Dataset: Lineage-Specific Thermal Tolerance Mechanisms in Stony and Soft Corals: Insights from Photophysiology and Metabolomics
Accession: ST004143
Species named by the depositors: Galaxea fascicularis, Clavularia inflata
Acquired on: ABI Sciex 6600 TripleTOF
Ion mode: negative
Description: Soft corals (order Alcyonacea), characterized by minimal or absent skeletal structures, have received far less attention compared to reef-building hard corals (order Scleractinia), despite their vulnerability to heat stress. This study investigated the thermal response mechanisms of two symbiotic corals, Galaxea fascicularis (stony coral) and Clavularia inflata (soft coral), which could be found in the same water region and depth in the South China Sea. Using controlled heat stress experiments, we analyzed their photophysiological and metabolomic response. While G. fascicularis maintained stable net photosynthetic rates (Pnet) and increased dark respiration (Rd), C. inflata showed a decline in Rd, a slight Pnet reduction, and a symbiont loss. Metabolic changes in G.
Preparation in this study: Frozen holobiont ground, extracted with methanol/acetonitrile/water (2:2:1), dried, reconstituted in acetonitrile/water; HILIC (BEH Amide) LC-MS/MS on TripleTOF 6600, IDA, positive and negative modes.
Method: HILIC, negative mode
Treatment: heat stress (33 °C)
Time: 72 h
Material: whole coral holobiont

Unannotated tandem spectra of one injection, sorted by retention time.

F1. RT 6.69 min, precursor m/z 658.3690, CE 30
minor (<15%) | 570.3129
intermediate (15-50%) | 526.2909
dominant (>50%) | 614.3346; 658.3751

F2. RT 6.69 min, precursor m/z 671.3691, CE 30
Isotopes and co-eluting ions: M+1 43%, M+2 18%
intermediate (15-50%) | 627.3340; 627.3693; 653.3417
dominant (>50%) | 671.3676; 583.3259

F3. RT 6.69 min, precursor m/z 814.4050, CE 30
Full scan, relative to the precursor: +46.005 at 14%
intermediate (15-50%) | 814.4535
dominant (>50%) | 814.4081

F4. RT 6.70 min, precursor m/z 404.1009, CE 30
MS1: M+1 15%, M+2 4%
dominant (>50%) | 61.9885

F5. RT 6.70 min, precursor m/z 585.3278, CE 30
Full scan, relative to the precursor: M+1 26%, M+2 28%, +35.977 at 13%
minor (<15%) | 440.2102; 128.0323; 568.3130; 440.2382; 541.3279; 357.2508
dominant (>50%) | 585.3265

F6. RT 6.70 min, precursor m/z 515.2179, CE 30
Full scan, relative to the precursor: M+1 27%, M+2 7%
minor (<15%) | 498.2038; 369.1522; 481.1678; 497.2217; 238.0839; 241.0948; 145.0623; 498.1797; 471.2723; 126.0209; 480.1862; 384.1445; 113.0378
dominant (>50%) | 515.2206

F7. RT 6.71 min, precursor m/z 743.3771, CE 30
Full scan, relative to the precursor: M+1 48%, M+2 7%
dominant (>50%) | 670.4088; 713.3599

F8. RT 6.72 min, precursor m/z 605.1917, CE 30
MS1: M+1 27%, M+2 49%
minor (<15%) | 495.7549; 154.0462; 142.0536; 141.0136; 59.0153
intermediate (15-50%) | 101.0229; 61.9902; 265.1413; 574.3035
dominant (>50%) | 220.0807; 605.1932; 119.0366

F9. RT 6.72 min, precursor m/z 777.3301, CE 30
minor (<15%) | 733.3730; 141.0189; 759.3090
dominant (>50%) | 777.3232

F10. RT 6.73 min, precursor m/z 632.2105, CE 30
minor (<15%) | 220.0760; 265.1573; 588.2714; 240.0045; 632.2023; 531.9398; 240.8904; 241.0755; 240.2385
dominant (>50%) | 61.9890

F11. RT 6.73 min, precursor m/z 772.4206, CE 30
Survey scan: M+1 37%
minor (<15%) | 728.4013; 754.3925; 141.0174
dominant (>50%) | 772.4315

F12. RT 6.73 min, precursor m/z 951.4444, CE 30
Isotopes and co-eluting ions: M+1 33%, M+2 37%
minor (<15%) | 933.4048; 867.7599; 933.4343; 933.3831
intermediate (15-50%) | 933.4548
dominant (>50%) | 951.4553

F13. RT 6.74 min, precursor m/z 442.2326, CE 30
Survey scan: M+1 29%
dominant (>50%) | 209.1219

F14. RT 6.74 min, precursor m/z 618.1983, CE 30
minor (<15%) | 574.3253
dominant (>50%) | 618.2008; 61.9890

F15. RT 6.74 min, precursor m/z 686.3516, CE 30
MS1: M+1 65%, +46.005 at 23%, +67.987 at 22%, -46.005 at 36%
minor (<15%) | 668.3165; 642.2952; 638.3252; 141.0219
dominant (>50%) | 686.3545

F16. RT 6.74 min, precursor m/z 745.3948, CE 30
minor (<15%) | 745.4475; 745.2566; 745.2949
intermediate (15-50%) | 745.3504
dominant (>50%) | 745.4053

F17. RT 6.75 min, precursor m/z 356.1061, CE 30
minor (<15%) | 213.0978; 272.9081; 257.0701; 127.0142; 102.0608; 239.0697; 176.0370
intermediate (15-50%) | 61.9889; 201.0416; 312.1273; 59.0157; 95.0222
dominant (>50%) | 128.0374; 146.0448

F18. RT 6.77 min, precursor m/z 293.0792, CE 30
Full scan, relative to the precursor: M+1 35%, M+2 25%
minor (<15%) | 100.0380; 61.9923; 196.9046
intermediate (15-50%) | 128.0347; 214.8992; 214.9156; 62.9938; 220.1363; 232.9266; 220.1561; 167.0855
dominant (>50%) | 236.1075; 221.1507; 164.0395

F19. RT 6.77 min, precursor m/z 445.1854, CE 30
intermediate (15-50%) | 128.0339; 280.9458; 265.1561; 59.0142; 298.1496; 291.0540
dominant (>50%) | 185.0584; 61.9875

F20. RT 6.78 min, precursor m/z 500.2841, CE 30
intermediate (15-50%) | 61.9868
dominant (>50%) | 385.2497

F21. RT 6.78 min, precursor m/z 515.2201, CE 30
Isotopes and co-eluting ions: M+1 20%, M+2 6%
minor (<15%) | 241.0871; 242.0756; 273.1215; 224.0691; 96.0087; 256.1254; 258.1411
intermediate (15-50%) | 497.2440; 128.0324; 369.1555; 497.2840; 480.2074
dominant (>50%) | 515.2174; 272.1353

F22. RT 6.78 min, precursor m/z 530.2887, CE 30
minor (<15%) | 283.0939; 442.1777; 371.2345; 486.3297; 253.0903
intermediate (15-50%) | 500.2848
dominant (>50%) | 486.2706; 530.2952

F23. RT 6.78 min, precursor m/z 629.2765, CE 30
minor (<15%) | 579.2206; 141.0169
intermediate (15-50%) | 611.2861; 220.0812; 585.2512
dominant (>50%) | 629.2762

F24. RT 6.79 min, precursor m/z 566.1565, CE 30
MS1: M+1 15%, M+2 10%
minor (<15%) | 478.2708; 141.0202; 59.0121
intermediate (15-50%) | 413.1172; 503.3451
dominant (>50%) | 61.9894

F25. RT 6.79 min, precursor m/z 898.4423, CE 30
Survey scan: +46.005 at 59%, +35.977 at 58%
intermediate (15-50%) | 836.9563; 854.4161; 854.4448; 836.5199
dominant (>50%) | 880.4201

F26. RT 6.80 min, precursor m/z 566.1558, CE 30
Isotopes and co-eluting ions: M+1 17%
minor (<15%) | 522.2549; 484.0235; 227.0786; 223.9324; 161.0470; 226.1153; 225.9561; 225.0247; 222.9329
intermediate (15-50%) | 223.1325
dominant (>50%) | 61.9887

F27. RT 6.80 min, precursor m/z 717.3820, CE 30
minor (<15%) | 141.0210; 673.3937
intermediate (15-50%) | 673.3423
dominant (>50%) | 717.3920

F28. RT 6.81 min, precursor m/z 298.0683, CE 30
intermediate (15-50%) | 61.9874
dominant (>50%) | 78.9597

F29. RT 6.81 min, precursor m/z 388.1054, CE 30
minor (<15%) | 145.0944
intermediate (15-50%) | 344.1885
dominant (>50%) | 61.9897

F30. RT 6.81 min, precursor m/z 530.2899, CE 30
minor (<15%) | 61.9873
intermediate (15-50%) | 486.2922
dominant (>50%) | 530.2966; 486.2669
